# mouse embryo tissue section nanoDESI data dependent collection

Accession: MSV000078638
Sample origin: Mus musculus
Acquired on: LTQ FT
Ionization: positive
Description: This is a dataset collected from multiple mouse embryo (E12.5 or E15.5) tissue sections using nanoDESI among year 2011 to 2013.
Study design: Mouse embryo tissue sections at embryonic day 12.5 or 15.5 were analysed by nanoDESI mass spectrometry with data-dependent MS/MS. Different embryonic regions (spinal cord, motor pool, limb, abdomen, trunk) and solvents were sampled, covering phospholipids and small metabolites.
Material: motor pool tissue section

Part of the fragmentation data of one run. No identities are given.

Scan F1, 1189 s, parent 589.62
Ion m/z: 573.1945,572.4673,571.3810,570.3600,562.3112,561.3247,560.3539,558.6138,557.4602,547.3945,545.4038,544.3765,543.3837,532.5421,531.4415,530.6384,529.8302,528.8695,527.6001,517.5580,515.4833,514.6154,501.4360,500.3635,477.4202,469.4358,459.7805,431.3315,421.4402,339.3102,333.3629,309.3483,307.2635,306.0937,305.1141,281.3244
intensity: 223,589,1000,241,273,319,185,275,557,218,361,158,300,268,734,308,509,300,199,151,246,209,278,200,150,145,147,175,138,149,147,179,952,869,672,186

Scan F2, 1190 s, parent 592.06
Ion m/z: 575.1938,574.4615,573.5265,565.3781,564.2832,563.2767,561.3292,560.2648,559.4529,547.3087,546.3171,545.3199,533.3210,532.4033,531.4202,529.3293,520.4210,519.2881,518.2748,517.3372,503.5798,491.2742,467.2594,463.2909,450.4705,445.4341,419.3537,398.9144,354.2634,342.2761,309.2488,308.3325,307.2418,305.2312,261.0890,226.1212
intensity: 343,173,227,141,104,68,162,171,234,168,521,87,176,149,173,59,60,90,124,58,83,90,230,62,63,63,59,57,299,283,1000,700,82,144,77,68

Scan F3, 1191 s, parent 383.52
Ion m/z: 367.1843,366.2786,365.2627,364.2097,352.1665,351.3395,350.2117,349.0386,347.6582,337.0461,334.8704,328.3348,327.1523,325.3816,324.2872,323.1574,321.1472,311.3330,308.2850,295.8635,294.2924,292.8817,286.2379,281.2835,279.1758,253.0820,245.1941,237.2377,236.2305,223.0382,220.1416,215.0341,213.2055,209.9870,199.1862,181.1219
intensity: 140,187,292,87,136,312,131,1000,71,56,61,161,840,263,533,165,718,84,100,52,154,110,59,102,64,53,94,93,63,49,58,52,77,78,50,98

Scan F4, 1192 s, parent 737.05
Ion m/z: 722.5737,719.2760,718.5667,717.6604,708.3206,704.5361,703.5503,692.3669,691.5842,690.5488,689.5488,680.4955,678.8905,677.7612,674.0934,662.3149,659.8643,649.5133,647.9852,633.9036,611.5385,606.4059,596.5012,590.5857,589.8945,569.4472,568.3596,513.5318,479.3339,472.4695,448.7813,437.4045,417.3965,394.1940,371.1223,329.2594
intensity: 127,142,470,122,462,888,1000,145,140,99,154,125,96,335,108,183,98,200,95,94,128,156,91,134,112,529,125,95,261,89,131,111,96,105,120,128

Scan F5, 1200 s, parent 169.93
Ion m/z: 153.0802,152.0561,151.0374,141.9471,141.1422,125.0846,124.1033,122.9623,113.0058,111.0425,109.0602,107.1126,99.0375,96.9796,95.0726,93.0156,87.9040
intensity: 44,203,1000,21,99,35,27,217,33,45,101,57,24,23,113,52,72

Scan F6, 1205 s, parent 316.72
Ion m/z: 298.9794,280.8650,266.2422,261.0405,260.2395,258.1874,256.2875,252.9244,246.0089,243.0662,239.0992,238.0020,236.1783,225.2238,217.1377,203.1051,173.2213,163.0658,160.1346,108.0048
intensity: 1000,47,169,99,312,293,179,91,56,66,85,117,54,41,71,73,88,83,27,80

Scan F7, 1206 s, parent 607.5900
Ion m/z: 591.3425,590.3066,589.2097,579.4896,578.4509,577.1589,562.1892,561.4645,560.2744,552.8647,547.3516,542.8455,532.1234,531.1763,517.9796,507.4023,492.8031,491.0399,490.2616,481.4270,475.4352,451.0735,449.2937,433.4669,431.3036,409.0666,380.1360,379.1879,363.0123,319.1617,311.3572,309.7681,266.2148,238.0658,224.8720,221.2025
intensity: 343,697,759,106,140,97,252,245,141,44,842,509,376,188,275,483,216,81,234,317,577,396,219,233,142,124,153,142,316,65,275,549,121,280,297,1000

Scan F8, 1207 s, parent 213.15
Ion m/z: 199.1224,196.1323,195.1073,185.1666,181.1862,178.2000,177.1593,167.1572,159.1760,158.0400,157.0361,154.1507,150.1342,139.0245,130.1366,121.0628,113.0581,111.1038,108.8898,98.9227,95.1005,83.0981,81.1004
intensity: 20,132,791,73,21,219,1000,48,31,190,28,25,27,66,62,69,60,70,22,24,123,21,61

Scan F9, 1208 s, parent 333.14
Ion m/z: 316.2748,315.1326,304.3558,283.3091,271.0707,256.1495,255.0166,253.1258,249.0149,235.0359,217.1433,176.9691,175.0940,149.1969,147.1917,145.0509,136.8709
intensity: 384,1000,188,186,49,62,214,64,134,132,229,316,246,74,73,275,571

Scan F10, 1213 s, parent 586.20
Ion m/z: 578.0553,569.4113,568.4307,567.4142,559.6064,558.8633,558.2599,557.3436,555.2407,554.3271,549.4845,542.4758,541.4264,540.4281,539.6539,529.5369,528.7885,527.4540,526.5486,525.6378,514.2333,513.5999,512.5558,509.5288,486.3718,483.1182,474.4467,462.2365,461.1690,439.3647,416.3625,415.4312,391.2088,389.3555,348.1343,224.1193
intensity: 435,409,318,816,383,815,784,1000,392,273,208,312,835,640,295,372,191,303,152,480,531,189,154,215,156,322,144,153,429,164,544,272,181,217,664,266

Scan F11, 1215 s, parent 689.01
Ion m/z: 672.9229,671.9539,671.0922,670.2551,669.3195,659.2766,658.2438,657.4566,656.3279,655.3170,644.2805,643.3433,641.3747,631.5508,630.4101,629.4524,628.3564,627.3204,599.5756,597.2032,562.0625,559.4247,527.3351,503.1672,479.2813,449.3030,439.3825,438.3288,437.2588,406.2759,405.2510,390.3986,389.2999,347.2529,321.3222
intensity: 86,264,294,291,214,151,87,269,411,703,100,97,214,102,146,395,227,445,108,223,137,89,354,275,87,96,86,132,1000,84,113,105,242,85,193

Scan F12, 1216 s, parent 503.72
Ion m/z: 487.2798,486.2747,485.3586,484.6523,475.3506,474.0893,472.4326,471.3066,470.2095,461.2905,460.3020,459.3574,446.1427,445.3258,444.3397,443.3647,441.3145,433.3024,431.2651,430.1786,429.3866,428.2443,419.3253,417.4635,403.4224,394.9784,391.0843,389.4523,387.3874,377.2415,371.3759,365.3649,321.3968,320.2350,238.2897,206.1648
intensity: 246,679,1000,211,138,496,163,350,132,96,81,208,130,308,82,200,124,96,190,81,204,81,85,97,82,89,144,223,112,293,123,143,168,116,104,83

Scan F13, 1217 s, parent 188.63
Ion m/z: 170.0872,161.0045,156.1547,147.0588,146.0814,144.0668,142.8778,141.9453,135.1002,133.1458,131.1357,130.1004,128.9447,121.0468,103.9614,85.9278,84.9605,83.9462
intensity: 1000,304,370,265,458,48,305,190,203,525,252,91,42,70,224,390,79,240

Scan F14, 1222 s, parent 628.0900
Ion m/z: 618.4677,611.5232,610.4498,609.3745,601.4995,599.9870,599.2720,597.3802,596.6093,595.4763,594.7618,586.2421,583.8016,571.6007,570.2666,569.4036,567.5254,559.9285,555.2798,548.2795,535.2102,532.6361,523.4224,505.6951,503.3812,425.3481,389.2662,362.9703,346.9939,346.2159,345.1244,319.2885,309.2458,305.1683,276.8142,261.2143
intensity: 168,197,363,229,132,194,363,122,209,270,96,108,112,154,176,124,204,255,106,89,107,143,90,94,265,116,127,107,109,1000,836,133,92,320,127,121

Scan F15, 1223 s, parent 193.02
Ion m/z: 176.0962,174.9545,174.0888,170.0176,166.0361,164.9311,160.9841,152.0902,151.1029,150.0041,149.1128,147.0261,134.0334,125.0583,123.1251,121.0484,119.1096,117.0781,106.1028,95.0337,84.8637
intensity: 128,513,428,217,1000,749,97,68,68,112,93,95,32,65,54,62,34,56,43,26,45

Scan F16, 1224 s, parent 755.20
Ion m/z: 746.1879,737.4670,736.6238,727.5731,726.5155,725.3649,723.4369,722.1652,711.7260,710.9725,709.4305,701.4146,697.5401,695.3810,683.2095,667.4364,666.6013,657.5564,641.1924,631.4648,630.4653,624.2771,608.1282,584.5476,571.4907,489.3917,403.3109,389.1562,365.8481,337.9958,300.7069
intensity: 128,537,236,129,107,106,188,263,154,193,116,83,230,1000,92,84,84,100,93,83,125,98,121,136,126,90,109,278,136,99,98

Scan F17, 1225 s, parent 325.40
Ion m/z: 309.2928,307.1912,306.2556,298.0319,297.3480,296.2247,294.1144,293.0795,292.1202,291.1039,281.2574,280.0669,279.1707,278.3050,267.3163,266.1055,265.1278,263.7932,263.1070,258.8504,253.1297,252.1622,235.2910,225.0839,201.1798,191.1420,171.1172,135.1186,123.1279,97.0868,95.0452
intensity: 411,113,91,22,40,100,1000,26,64,244,33,105,31,64,33,58,49,44,61,63,25,56,23,21,28,24,21,22,21,28,25

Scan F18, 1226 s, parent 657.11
Ion m/z: 641.4130,640.4490,639.4511,638.4207,635.1530,629.3472,628.3928,627.7024,625.2919,624.3995,623.4833,613.6819,612.3986,611.5110,610.4088,599.6028,598.3287,597.3741,595.3610,584.3195,569.4111,532.3683,531.3392,530.3827,526.9984,516.2295,493.5414,429.8934,405.6812,400.1020,375.2456,374.1754,373.4090,365.4201,329.3741,305.2361
intensity: 347,387,944,540,201,296,374,240,363,302,239,340,264,330,304,575,360,414,373,270,241,512,469,235,227,241,206,222,218,249,611,1000,220,207,302,262

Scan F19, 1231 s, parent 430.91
Ion m/z: 414.3733,413.2719,403.3726,402.2050,396.8817,395.9320,389.3190,374.3639,371.2494,361.6882,360.7846,359.6910,350.2587,347.3611,343.1400,341.9557,341.0386,318.0427,315.0659,309.2505,307.3296,299.3555,287.1811,269.1251,243.2200,213.0526,149.0602
intensity: 90,1000,66,265,60,53,119,96,44,101,225,380,174,44,568,590,452,28,31,40,39,249,59,46,203,49,176

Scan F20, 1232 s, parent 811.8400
Ion m/z: 811.8406,794.7660,793.2111,784.8959,783.2831,782.4916,767.1747,764.6012,757.7300,753.6193,751.7816,737.4730,694.6847,692.2911,687.3823,685.2450,665.1556,629.5103,612.3727,585.0956,573.6785,571.5814,570.3447,541.4946,532.3730,530.1127,529.2295,514.1738,504.2973,494.3078,445.2158,442.3047,432.1055,428.1674,426.1699,358.4068
intensity: 73,159,1000,353,42,122,353,768,196,243,152,87,188,105,306,61,161,398,84,218,78,149,139,45,50,65,108,140,39,122,149,230,125,53,56,50

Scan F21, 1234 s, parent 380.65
Ion m/z: 363.3164,362.3618,352.3137,351.2545,349.3165,348.3431,347.2989,337.3489,334.2477,325.1616,323.2758,321.3476,317.2297,305.1608,304.2752,299.2150,293.2159,291.0501,277.1959,276.3463,261.1510,253.2308,252.0825,251.0701,249.2731,244.1855,233.1120,224.2128,223.2125,209.0860,182.1275,181.1415,180.0527,171.0456,165.0043,136.9164
intensity: 152,335,169,100,385,294,1000,39,121,99,261,326,46,48,45,74,98,87,33,69,133,44,132,55,93,88,62,39,240,59,33,43,87,56,59,69

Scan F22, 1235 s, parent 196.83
Ion m/z: 180.0973,179.0957,178.2101,170.1323,169.1812,167.1807,166.1721,165.0870,164.1765,161.1008,157.1919,156.0754,155.1616,151.0943,148.8792,140.8998,137.0388,133.0553,127.0234,126.1298,125.1493,123.1617,121.1588,114.0395,113.0222,109.9394,108.9272,107.0865,104.8961,100.8955,99.0789,94.9272,84.9167,82.9464,68.9965,68.0824
intensity: 62,1000,875,56,328,34,72,52,123,135,58,45,255,302,34,87,226,32,84,34,41,132,51,36,65,54,52,57,43,47,86,93,58,88,37,31

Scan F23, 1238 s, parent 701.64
Ion m/z: 689.1568,688.1531,684.5393,683.4532,682.5435,674.3859,673.4586,670.3412,669.3186,668.5041,665.4371,658.4576,656.4181,655.3489,645.6241,643.5020,642.4678,641.3173,630.5229,628.3848,627.2558,576.4921,559.5577,497.4338,452.2607,451.1735,430.3013,419.4023,418.3781,305.2991
intensity: 57,44,80,229,67,43,75,151,420,54,65,37,88,147,41,105,56,208,35,61,239,59,38,36,170,1000,223,65,143,55

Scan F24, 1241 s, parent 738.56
Ion m/z: 721.3652,720.6498,719.6263,711.6862,708.5907,707.8809,706.7627,705.5612,700.6080,695.6169,692.8916,691.5870,690.2177,680.6622,679.7419,678.7003,677.7279,675.3981,657.9160,650.4448,649.3741,622.7979,621.5868,613.4573,569.4957,537.4797,488.7583,455.3345,435.2587,433.5317,431.1965
intensity: 277,296,716,342,311,394,264,575,307,371,285,307,379,375,907,399,587,382,262,457,343,389,400,486,1000,271,297,372,401,392,265

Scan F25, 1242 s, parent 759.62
Ion m/z: 744.5994,743.7164,741.7688,740.9968,740.3097,731.2439,730.1525,728.4186,727.4945,722.6510,712.7236,712.0049,701.7880,700.7540,699.6722,699.0281,697.8052,645.6166,540.5216,529.5464,508.3469,495.9217,480.2180,476.2389,430.2051,429.0928,391.2486,390.3385,353.0457,341.1352,281.1045,265.1882
intensity: 259,250,835,717,308,390,586,243,502,404,312,338,395,667,1000,645,301,307,269,241,312,325,243,513,212,210,264,262,311,251,441,292

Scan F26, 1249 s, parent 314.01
Ion m/z: 297.1898,296.1406,282.0105,281.1596,278.9236,272.2376,269.2125,268.2747,267.0901,258.3170,257.2275,255.2417,252.8725,247.2601,246.2622,245.2332,236.2508,226.9971,225.0344,217.1072,213.0712,204.9949,199.8851,195.0977,186.1214,184.0403,183.1283,181.1562,169.1714,155.1811,151.0292,148.9501,145.0420,139.0706,124.1621,122.9908
intensity: 911,332,215,740,188,152,662,660,173,64,435,178,215,82,95,118,103,164,124,71,78,1000,72,62,94,74,180,102,206,83,66,70,154,98,63,66

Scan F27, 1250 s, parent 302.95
Ion m/z: 286.1385,285.1859,283.9157,273.9300,268.1061,267.1183,256.1627,243.2080,228.1397,219.0293,215.0332,191.1139,189.1859,186.2194,183.0986,132.9815,129.1569,109.0784,106.9566,92.0589
intensity: 658,1000,248,153,57,116,118,177,147,26,39,85,38,72,106,92,31,82,31,52

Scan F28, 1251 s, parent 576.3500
Ion m/z: 545.2011,532.5778,529.3741,516.4330,501.4776,486.1718,473.9348,472.4142,470.9613,451.2328,419.3159,392.4443,319.1216,305.0074,294.1666
intensity: 78,204,207,771,63,101,55,200,78,78,246,119,58,1000,344

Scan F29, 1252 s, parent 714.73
Ion m/z: 709.2468,707.4637,696.6898,686.9143,685.3769,682.3755,680.7467,662.9720,655.5222,622.6422,507.4530,433.3087,432.3953,431.3102,430.2868,406.2513,389.2958,381.4032,373.2956,308.3424,305.2185
intensity: 214,231,137,408,132,200,178,123,598,215,246,558,437,1000,928,161,607,173,143,965,300

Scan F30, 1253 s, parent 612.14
Ion m/z: 581.8458,579.4595,552.8995,551.5116,430.2201,356.1846,355.1609,330.1108,305.1663,272.7516,261.2737
intensity: 24,20,21,22,76,35,41,1000,290,39,21

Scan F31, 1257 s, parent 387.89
Ion m/z: 361.2632,264.0755,218.0012,206.1220,205.0005
intensity: 48,796,44,217,1000

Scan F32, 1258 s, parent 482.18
Ion m/z: 465.3159,464.4503,463.2718,455.1545,454.0424,451.3895,449.3515,447.8714,446.3860,445.4859,439.1226,423.2039,415.7058,410.3838,408.1881,407.2612,406.2558,396.7982,388.0448,383.3474,358.3312,357.3147,353.0529,335.3428,321.2826,279.2862,269.0606,256.2780,246.1379,235.0088,215.0860,203.1970,201.1455,197.0187,193.0557,191.1096
intensity: 525,1000,761,146,520,347,601,375,185,837,189,151,184,173,355,615,158,336,204,384,161,173,235,402,146,353,172,396,384,140,901,259,255,445,182,214

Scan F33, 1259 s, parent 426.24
Ion m/z: 409.8387,409.2134,408.1888,407.4396,381.0929,380.1455,378.1005,369.3636,365.1202,362.3719,361.7598,353.6990,351.1279,341.2869,339.8854,333.7700,332.2368,300.9799,299.0997,296.0848,282.2729,277.3026,263.3186,258.9645,244.9822,243.2597,213.8888,213.1380,210.9998,202.2098,176.2271,175.2046,159.9878,147.0882,141.1522,137.1729
intensity: 50,1000,418,755,43,106,57,117,43,71,112,78,113,99,121,86,177,78,60,98,47,75,47,74,51,206,82,214,66,129,133,57,68,73,102,196

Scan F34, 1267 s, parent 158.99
Ion m/z: 130.0405,128.0471,127.0355,126.0206,115.9458,115.1114,113.9959,112.1039,102.0327,81.8707,59.0298,54.0036
intensity: 1000,29,72,322,53,23,35,184,674,73,35,35

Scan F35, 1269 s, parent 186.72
Ion m/z: 169.0447,168.1763,155.0814,151.1242,130.9762,126.9885,98.9432
intensity: 1000,136,130,127,41,28,21

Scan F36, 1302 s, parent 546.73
Ion m/z: 540.5822,538.8157,530.1658,529.3818,528.4545,527.5410,519.3170,518.4074,517.2805,515.3109,503.4072,502.3220,499.4854,489.1553,487.3693,486.3563,485.3166,473.3095,472.4031,471.4462,458.4796,457.0864,444.2541,441.3627,431.3598,430.5251,420.3944,405.4122,399.1502,391.3681,377.1589,333.3789,327.8945,315.1055,264.0154,206.1590
intensity: 135,95,87,644,315,178,132,313,536,130,436,171,242,273,1000,239,307,138,243,266,203,211,122,97,219,127,100,114,111,86,262,161,99,150,849,117

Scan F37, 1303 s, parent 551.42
Ion m/z: 535.3585,534.1747,533.2155,532.5959,519.3370,518.4805,509.3423,508.3210,506.1778,505.2342,504.4875,503.3084,502.1706,501.0446,491.4581,490.1437,489.3120,488.1725,487.0729,473.3189,460.0575,459.0237,457.2245,443.1809,427.0181,425.3276,409.7079,393.1900,383.3630,379.0483,369.2975,305.2354,287.2805,279.1086,269.1855,268.1038
intensity: 70,307,1000,162,71,56,216,41,93,469,152,346,60,150,37,40,81,204,558,76,54,271,146,50,179,89,44,57,55,43,58,80,39,38,131,81

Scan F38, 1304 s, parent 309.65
Ion m/z: 292.2746,291.1492,282.1988,281.2253,280.2025,278.2306,277.2831,268.2238,264.2246,263.2796,262.2547,253.2408,252.2077,251.2682,247.2252,237.2263,235.2109,234.2360,222.2476,218.0915,217.1623,208.1068,196.1483,191.1452,183.1525,167.0963,153.1309,139.0768,138.0448,136.9492
intensity: 48,252,103,798,178,22,72,24,184,1000,176,54,38,85,24,208,190,81,47,26,25,24,131,33,58,21,28,31,237,174

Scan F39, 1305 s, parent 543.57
Ion m/z: 526.5547,525.3324,517.2391,516.2654,515.0961,512.5735,511.3302,510.4305,499.5479,498.3777,496.3303,489.3532,485.4999,484.5276,473.4377,472.3527,470.3318,469.2393,468.3449,461.8502,457.2697,451.0193,440.2875,425.0975,423.4006,379.8365,359.7639,331.1191,292.1656,283.3555,273.3242,262.2603,261.3167,239.9930,228.0483,178.0472
intensity: 490,479,740,1000,141,532,238,116,116,223,131,117,160,557,137,111,740,139,126,126,159,114,189,164,123,153,147,209,110,138,114,121,386,154,138,128

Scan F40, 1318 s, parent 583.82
Ion m/z: 566.4072,565.3527,557.3077,556.2256,555.2172,553.7805,551.4009,539.4241,538.4177,537.2263,525.4360,524.3400,523.2274,512.2531,511.3595,509.8675,509.0811,497.2794,495.4883,481.4293,458.0610,456.3044,449.0945,386.2696,356.2492,345.2303,343.2894,341.1886,311.9832,310.9669,310.0962,305.1245,301.2353,266.0228,253.9328,237.9818
intensity: 154,265,113,101,117,49,152,80,126,201,176,112,96,63,75,49,179,58,85,64,143,72,54,68,54,111,60,61,110,121,117,77,70,75,56,1000
